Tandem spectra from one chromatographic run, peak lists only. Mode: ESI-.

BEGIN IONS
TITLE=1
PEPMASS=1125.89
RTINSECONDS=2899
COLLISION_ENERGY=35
1023.62 100
END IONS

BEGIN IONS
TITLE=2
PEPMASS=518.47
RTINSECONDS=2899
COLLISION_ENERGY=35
307.20 20
343.98 14
361.81 29
372.05 12
372.86 12
422.16 6
427.99 48
430.40 9
446.04 15
455.80 12
472.07 100
473.25 8
476.30 8
482.20 55
483.13 35
489.91 54
499.90 26
END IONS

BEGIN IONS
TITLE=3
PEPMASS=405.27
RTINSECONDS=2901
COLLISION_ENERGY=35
229.12 3
237.04 2
243.03 3
258.93 4
291.12 2
292.11 3
309.18 6
313.38 3
337.01 5
341.14 21
341.96 4
346.34 3
347.25 7
359.21 100
360.94 15
367.28 3
369.38 12
370.29 7
382.10 3
386.91 11
387.97 13
396.56 4
END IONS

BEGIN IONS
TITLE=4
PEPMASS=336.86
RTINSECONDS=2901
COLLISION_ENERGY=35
146.98 7
190.96 41
233.07 3
241.22 5
243.35 8
245.17 2
251.14 3
262.91 4
264.21 2
271.17 7
275.09 3
282.40 9
291.03 44
293.10 100
298.86 3
307.44 2
309.03 6
318.10 7
319.03 22
END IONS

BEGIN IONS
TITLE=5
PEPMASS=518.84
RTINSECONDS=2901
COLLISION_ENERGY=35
333.06 11
370.03 21
389.06 11
404.50 9
407.12 18
423.28 6
426.62 13
446.46 12
450.89 44
454.94 24
455.59 32
472.48 17
474.68 34
482.18 100
483.18 45
500.29 12
501.24 19
503.03 8
518.65 21
END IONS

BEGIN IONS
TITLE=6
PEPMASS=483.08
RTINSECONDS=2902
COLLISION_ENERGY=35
190.67 15
206.88 9
219.04 3
297.55 20
313.93 11
335.07 7
336.95 94
359.02 14
389.14 13
393.21 19
397.74 16
400.85 3
409.62 26
415.29 46
416.40 18
420.95 14
425.03 6
435.09 10
436.17 15
437.17 67
439.60 8
443.31 14
446.13 22
455.76 8
464.14 15
465.13 100
468.77 32
473.50 50
END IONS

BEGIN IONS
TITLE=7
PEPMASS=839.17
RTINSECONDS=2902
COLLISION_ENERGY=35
703.78 9
727.97 36
756.48 28
761.57 33
770.84 41
792.66 59
811.67 13
815.82 33
820.79 100
END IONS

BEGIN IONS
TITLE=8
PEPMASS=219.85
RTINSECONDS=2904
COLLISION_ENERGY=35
201.07 100
202.10 30
203.14 4
END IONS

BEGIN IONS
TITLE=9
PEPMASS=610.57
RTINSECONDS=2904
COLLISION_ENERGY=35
513.30 9
519.46 25
522.94 27
543.21 14
548.09 29
552.12 22
556.44 29
564.02 77
564.89 12
573.44 12
574.68 9
584.93 18
591.43 100
END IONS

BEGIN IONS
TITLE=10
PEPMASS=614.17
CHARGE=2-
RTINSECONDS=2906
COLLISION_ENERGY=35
223.58 16
310.87 7
362.99 14
450.52 23
469.25 16
526.16 7
542.51 26
567.70 6
570.59 32
575.75 19
590.88 100
591.65 42
596.16 59
596.77 53
598.78 38
604.36 11
605.34 16
614.45 37
631.78 18
632.78 35
END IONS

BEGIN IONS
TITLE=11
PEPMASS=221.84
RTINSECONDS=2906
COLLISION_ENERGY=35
159.81 5
175.21 2
178.04 13
185.72 4
190.88 3
203.22 100
203.96 85
206.35 3
221.92 9
END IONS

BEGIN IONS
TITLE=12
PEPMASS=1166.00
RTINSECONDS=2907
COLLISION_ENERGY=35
906.41 5
1005.96 100
1106.62 21
1135.11 15
1147.42 25
END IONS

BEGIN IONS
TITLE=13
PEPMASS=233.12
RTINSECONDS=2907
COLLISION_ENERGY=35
187.00 3
188.82 3
215.10 100
217.12 4
END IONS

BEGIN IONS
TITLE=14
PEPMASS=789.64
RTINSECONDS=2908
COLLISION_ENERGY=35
721.41 16
755.67 100
761.52 74
771.62 54
772.93 52
END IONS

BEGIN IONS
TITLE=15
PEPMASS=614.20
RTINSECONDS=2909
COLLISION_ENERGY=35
384.30 9
431.71 30
517.90 12
564.54 9
567.47 21
568.11 44
568.93 20
570.18 42
577.19 17
578.48 30
587.89 22
591.87 28
594.50 9
596.08 64
596.95 100
600.68 20
603.85 32
609.80 5
END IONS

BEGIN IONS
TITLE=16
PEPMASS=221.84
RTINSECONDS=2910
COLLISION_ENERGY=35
177.10 3
177.94 11
186.05 4
202.32 12
203.15 39
203.82 100
205.16 9
221.80 8
END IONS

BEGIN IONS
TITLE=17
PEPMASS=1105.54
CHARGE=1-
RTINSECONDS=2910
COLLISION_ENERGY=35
773.78 62
1013.15 100
1087.61 35
1105.56 58
END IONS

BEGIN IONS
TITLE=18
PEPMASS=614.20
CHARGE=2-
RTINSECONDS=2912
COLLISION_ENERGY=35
228.15 8
241.74 20
315.10 57
387.18 31
436.83 17
480.07 51
483.15 46
518.36 22
533.22 22
543.20 20
545.94 60
551.58 71
567.34 25
568.13 97
568.90 26
576.09 54
579.11 32
585.69 41
590.79 24
592.02 100
594.19 28
597.02 17
801.28 16
941.45 12
END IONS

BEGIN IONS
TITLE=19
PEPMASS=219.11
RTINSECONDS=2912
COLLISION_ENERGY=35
201.12 100
202.00 5
END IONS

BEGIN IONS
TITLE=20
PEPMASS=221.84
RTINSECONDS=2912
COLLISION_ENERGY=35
109.20 3
185.99 3
200.99 3
203.27 83
203.90 100
205.40 9
221.93 8
END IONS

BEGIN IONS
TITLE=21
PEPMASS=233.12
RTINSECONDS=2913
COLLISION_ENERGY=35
215.15 100
217.05 3
233.20 3
END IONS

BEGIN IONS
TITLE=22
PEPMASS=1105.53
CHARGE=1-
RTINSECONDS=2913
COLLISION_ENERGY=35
688.08 26
744.24 7
1012.54 13
1046.80 66
1054.90 9
1085.92 100
1097.56 39
END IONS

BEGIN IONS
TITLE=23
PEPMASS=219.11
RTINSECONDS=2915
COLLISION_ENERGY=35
175.09 3
201.09 100
201.95 7
END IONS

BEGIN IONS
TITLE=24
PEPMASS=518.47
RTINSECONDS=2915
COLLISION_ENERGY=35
214.73 9
315.39 20
401.11 8
413.80 10
419.43 10
422.08 3
428.90 15
437.80 8
439.23 7
449.97 8
450.97 16
458.01 7
460.33 7
464.06 16
472.15 62
472.87 32
474.79 25
480.11 5
482.29 62
483.40 24
500.11 91
500.83 32
503.66 100
518.35 23
END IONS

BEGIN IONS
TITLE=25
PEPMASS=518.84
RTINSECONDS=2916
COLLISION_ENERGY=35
371.18 5
392.90 10
421.41 10
444.24 38
446.96 25
450.81 7
471.15 11
472.23 70
472.91 70
474.23 12
474.83 18
477.73 35
478.75 22
482.17 38
492.14 15
500.92 100
501.60 3
504.23 4
510.04 20
END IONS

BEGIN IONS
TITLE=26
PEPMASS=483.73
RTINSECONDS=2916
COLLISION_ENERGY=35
174.97 14
226.93 14
268.87 37
310.90 42
335.98 24
337.81 20
344.11 19
347.25 27
393.14 12
395.14 15
396.19 15
403.16 67
404.22 38
411.82 31
415.16 82
418.88 14
422.52 32
437.42 100
438.12 39
439.60 17
447.57 50
448.30 37
460.72 47
462.39 24
465.03 20
466.08 36
468.05 13
468.92 46
END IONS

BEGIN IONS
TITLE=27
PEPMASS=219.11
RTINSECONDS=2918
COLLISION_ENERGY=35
201.08 100
201.95 4
203.05 3
END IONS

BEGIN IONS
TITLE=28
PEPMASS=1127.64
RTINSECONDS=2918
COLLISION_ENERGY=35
977.87 58
986.64 61
1046.88 50
1083.80 25
1090.84 100
1109.30 65
1110.74 55
1127.40 15
END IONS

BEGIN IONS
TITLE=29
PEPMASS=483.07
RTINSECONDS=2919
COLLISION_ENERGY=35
169.57 10
259.35 22
311.18 21
335.12 36
360.91 20
386.60 18
397.96 30
399.06 43
411.53 18
415.04 78
421.02 16
436.55 66
437.45 8
439.14 74
440.56 13
447.52 6
460.00 18
464.04 62
465.12 100
466.07 26
473.77 22
482.83 22
END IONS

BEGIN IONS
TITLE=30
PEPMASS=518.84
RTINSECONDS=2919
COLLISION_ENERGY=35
315.36 4
349.12 11
390.80 26
395.71 6
423.16 7
428.85 5
446.31 13
451.04 19
455.12 30
456.20 7
473.18 28
475.14 10
480.85 34
481.92 100
483.69 27
487.08 26
491.29 21
500.74 16
505.98 11
END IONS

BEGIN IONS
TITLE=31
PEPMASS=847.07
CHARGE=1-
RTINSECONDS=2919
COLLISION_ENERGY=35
270.98 11
748.76 9
767.73 36
818.77 21
828.44 100
830.89 9
836.64 7
END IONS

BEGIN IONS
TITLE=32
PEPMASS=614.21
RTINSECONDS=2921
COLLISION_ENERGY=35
324.17 48
339.15 43
375.35 18
445.26 10
455.52 99
530.00 35
549.71 54
567.77 90
569.22 100
569.86 34
570.85 33
591.68 64
596.22 16
597.07 26
602.08 52
606.12 20
611.54 39
END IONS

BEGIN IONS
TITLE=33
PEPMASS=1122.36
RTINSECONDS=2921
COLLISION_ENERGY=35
696.70 100
END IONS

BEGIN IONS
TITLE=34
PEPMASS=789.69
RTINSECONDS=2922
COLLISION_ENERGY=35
617.01 15
630.99 10
681.34 68
733.22 6
746.47 20
753.68 19
762.07 38
771.28 100
END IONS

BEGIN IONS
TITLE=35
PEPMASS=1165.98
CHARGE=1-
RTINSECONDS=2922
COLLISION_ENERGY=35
514.30 11
1006.05 100
1129.06 7
END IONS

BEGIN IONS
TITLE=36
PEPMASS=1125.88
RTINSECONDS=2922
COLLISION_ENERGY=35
1047.99 61
1078.95 100
END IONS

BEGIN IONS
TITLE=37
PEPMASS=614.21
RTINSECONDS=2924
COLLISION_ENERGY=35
497.60 40
513.86 100
517.93 88
524.05 37
534.34 55
541.62 44
551.54 43
552.32 70
556.47 30
568.07 25
568.75 36
570.61 32
576.45 35
578.23 19
583.61 43
595.85 35
597.26 14
598.36 53
END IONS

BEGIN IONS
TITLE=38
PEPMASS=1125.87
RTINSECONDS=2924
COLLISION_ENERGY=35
1079.45 44
1092.45 100
END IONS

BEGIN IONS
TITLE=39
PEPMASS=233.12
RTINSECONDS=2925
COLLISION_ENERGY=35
188.86 4
215.21 100
233.38 3
END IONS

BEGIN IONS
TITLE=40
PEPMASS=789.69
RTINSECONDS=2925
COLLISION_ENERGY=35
705.05 56
720.15 47
729.98 89
743.65 100
753.91 64
759.01 31
766.41 20
771.48 71
789.84 81
END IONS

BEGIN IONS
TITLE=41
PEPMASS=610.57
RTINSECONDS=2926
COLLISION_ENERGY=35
381.25 65
430.28 21
454.63 72
508.16 15
514.56 86
517.88 24
519.70 100
521.89 60
525.77 14
526.52 49
530.86 72
541.55 65
563.66 43
566.64 51
574.60 47
576.37 45
582.71 100
593.26 25
599.16 48
603.24 48
END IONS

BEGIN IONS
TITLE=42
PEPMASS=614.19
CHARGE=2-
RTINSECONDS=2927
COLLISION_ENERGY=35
329.78 24
454.94 10
499.02 12
501.98 24
508.21 12
517.95 14
523.79 13
545.77 7
546.77 26
552.54 15
558.93 9
567.64 86
568.75 100
570.99 8
586.57 8
596.72 7
605.47 51
631.68 11
1091.43 21
END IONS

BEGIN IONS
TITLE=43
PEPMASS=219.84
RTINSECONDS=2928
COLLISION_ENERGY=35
201.08 100
202.01 33
202.99 3
END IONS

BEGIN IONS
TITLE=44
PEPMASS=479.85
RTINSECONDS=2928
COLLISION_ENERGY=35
191.09 24
194.47 19
216.84 12
235.18 22
329.16 21
331.21 8
332.12 3
341.35 25
376.00 6
383.65 23
408.29 33
433.40 89
434.30 16
436.31 20
441.82 10
442.96 12
444.59 8
451.46 12
452.07 9
452.89 5
456.17 51
457.10 8
460.94 6
462.22 70
463.83 5
470.14 100
470.87 43
END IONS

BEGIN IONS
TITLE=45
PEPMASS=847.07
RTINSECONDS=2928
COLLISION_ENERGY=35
731.27 20
749.72 94
762.60 7
766.71 17
779.41 38
800.34 15
812.85 10
817.99 100
826.61 56
828.65 92
829.38 27
830.14 7
836.36 28
838.31 11
END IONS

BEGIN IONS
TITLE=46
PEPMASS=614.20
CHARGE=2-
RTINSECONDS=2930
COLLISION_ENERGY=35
516.23 37
524.60 20
546.08 40
547.03 41
549.98 18
552.92 31
554.48 7
567.86 100
568.63 25
570.04 42
578.53 35
582.04 23
594.86 16
596.01 92
596.94 19
END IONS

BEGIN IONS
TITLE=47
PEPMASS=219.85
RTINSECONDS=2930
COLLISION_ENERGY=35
201.11 100
202.06 20
203.01 4
END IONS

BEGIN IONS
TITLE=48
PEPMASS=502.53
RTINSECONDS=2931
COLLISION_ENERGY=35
231.37 38
319.85 43
353.05 10
385.84 19
393.97 8
413.11 14
417.89 4
429.12 17
430.43 57
435.22 27
445.52 9
454.06 6
456.11 88
457.15 37
458.23 45
459.36 23
465.10 12
466.18 29
467.30 13
472.83 19
476.61 8
478.95 78
483.95 100
484.89 63
493.53 16
END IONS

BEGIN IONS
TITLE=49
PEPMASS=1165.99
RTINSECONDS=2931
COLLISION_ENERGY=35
565.62 7
1006.09 100
1006.77 2
1130.35 17
END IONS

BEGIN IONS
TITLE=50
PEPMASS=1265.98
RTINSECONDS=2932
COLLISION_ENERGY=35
1106.13 100
1193.09 5
1219.17 26
1221.48 32
1229.83 4
END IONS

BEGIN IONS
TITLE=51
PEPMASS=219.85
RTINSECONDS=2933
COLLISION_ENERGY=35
201.08 100
202.07 27
END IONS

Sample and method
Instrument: LTQ-FT (Thermo Fisher Scientific)
Sample: blank or medium control
Dataset: LC-MS analysis of parsley
